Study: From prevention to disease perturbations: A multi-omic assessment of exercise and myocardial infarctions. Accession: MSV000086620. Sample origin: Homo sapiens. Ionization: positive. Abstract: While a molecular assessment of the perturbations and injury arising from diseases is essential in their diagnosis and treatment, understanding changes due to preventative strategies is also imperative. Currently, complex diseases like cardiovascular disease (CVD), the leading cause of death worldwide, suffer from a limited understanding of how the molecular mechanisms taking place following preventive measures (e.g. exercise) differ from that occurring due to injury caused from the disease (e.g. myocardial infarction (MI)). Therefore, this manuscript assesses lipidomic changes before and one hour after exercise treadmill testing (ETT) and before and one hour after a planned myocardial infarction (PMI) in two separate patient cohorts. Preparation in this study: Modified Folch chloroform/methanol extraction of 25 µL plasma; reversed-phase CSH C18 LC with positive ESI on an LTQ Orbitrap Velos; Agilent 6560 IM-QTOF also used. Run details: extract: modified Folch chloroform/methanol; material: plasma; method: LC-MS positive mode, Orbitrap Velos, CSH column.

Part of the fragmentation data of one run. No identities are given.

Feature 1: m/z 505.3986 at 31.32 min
(329.2803) 24, (419.7672) 21, (445.2267) 24, (446.5141) 28, (447.2874) 39
(448.1013) 19, (462.9909) 20, (487.4025) 63, (488.1455) 18, (496.9440) 100

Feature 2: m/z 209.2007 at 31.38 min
(139.1183) 23, (149.0341) 100, (153.1681) 2, (167.0119) 53, (182.1908) 22
(190.9659) 79, (191.8008) 2

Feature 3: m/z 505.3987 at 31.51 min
(253.0842) 25, (444.7173) 26, (445.3523) 28, (447.1340) 62, (463.2533) 24
(469.0211) 37, (486.4660) 20, (487.4949) 100, (496.8120) 100, (497.5053) 20

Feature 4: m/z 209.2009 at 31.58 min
(139.1135) 18, (148.9912) 100, (153.1026) 2, (167.0496) 45, (182.2044) 17
(191.0147) 73

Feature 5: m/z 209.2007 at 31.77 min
(100.1034) 3, (139.0909) 22, (149.0323) 100, (153.1556) 4, (167.0464) 46
(182.1854) 21, (191.0127) 77

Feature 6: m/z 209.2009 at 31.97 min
(139.1072) 21, (148.9908) 100, (153.1351) 4, (167.0041) 57, (182.1642) 25
(190.0070) 4, (190.9938) 85

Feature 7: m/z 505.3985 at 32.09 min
(252.9952) 30, (386.9064) 29, (419.8397) 31, (446.8457) 57, (447.8867) 22
(486.5156) 23, (487.3977) 65, (488.4969) 38, (496.7858) 100, (497.5130) 46

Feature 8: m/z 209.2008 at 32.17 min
(139.1129) 25, (149.0528) 100, (153.1347) 4, (167.0068) 53, (182.2059) 23
(190.9569) 77

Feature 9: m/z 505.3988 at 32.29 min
(253.0844) 35, (282.9688) 22, (329.2480) 32, (419.9390) 30, (445.1885) 66
(447.1366) 69, (448.0883) 22, (486.7340) 29, (487.4510) 85, (496.8069) 100

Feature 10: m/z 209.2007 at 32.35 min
(100.1349) 5, (139.1397) 19, (148.9716) 100, (153.1856) 4, (166.9353) 52
(182.1494) 24, (191.0027) 86

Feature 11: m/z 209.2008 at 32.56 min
(100.1158) 5, (139.1277) 20, (149.0005) 100, (153.1702) 3, (167.0122) 51
(182.1777) 26, (189.9353) 3, (191.0327) 74

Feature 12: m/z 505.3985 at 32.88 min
(253.1820) 25, (329.2666) 18, (386.8621) 23, (419.9440) 25, (445.1778) 23
(447.1844) 34, (462.7525) 14, (487.5052) 53, (488.3389) 16, (497.0933) 100

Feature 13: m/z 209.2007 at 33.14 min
(149.0261) 100, (153.1271) 3, (167.0284) 48, (182.2193) 24, (191.0180) 71

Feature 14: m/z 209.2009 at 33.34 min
(139.1573) 22, (148.9962) 100, (153.1283) 4, (166.9823) 49, (182.2034) 24
(189.9117) 2, (191.0248) 94

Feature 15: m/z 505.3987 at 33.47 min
(253.1548) 22, (329.4088) 27, (387.8366) 24, (445.2077) 60, (446.1863) 21
(447.0827) 49, (486.7391) 30, (487.4346) 71, (488.4602) 25, (496.8042) 100

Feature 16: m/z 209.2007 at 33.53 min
(100.1336) 5, (139.1326) 19, (149.0200) 100, (153.1861) 3, (166.9919) 55
(182.2232) 20, (191.0270) 83

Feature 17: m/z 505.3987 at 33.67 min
(252.9069) 29, (329.1843) 20, (386.7076) 22, (393.2829) 20, (420.0513) 23
(445.1504) 24, (447.0204) 39, (487.1750) 100, (488.1869) 27, (496.7865) 60

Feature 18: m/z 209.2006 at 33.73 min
(139.0363) 20, (148.9874) 100, (153.1501) 3, (166.9500) 48, (182.1616) 18
(190.9952) 75

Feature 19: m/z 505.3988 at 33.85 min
(253.0366) 13, (387.4220) 23, (420.0913) 19, (421.1339) 16, (445.1856) 15
(446.8557) 40, (461.2214) 14, (487.4032) 60, (488.3866) 18, (497.0495) 100

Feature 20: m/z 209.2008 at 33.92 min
(139.1555) 21, (148.9978) 100, (153.1827) 4, (167.0573) 45, (191.0103) 83

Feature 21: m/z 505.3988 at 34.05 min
(253.0404) 16, (429.1055) 16, (445.3302) 35, (447.1634) 40, (447.8267) 24
(460.9389) 16, (468.8046) 26, (487.4520) 68, (488.4275) 25, (497.2467) 100
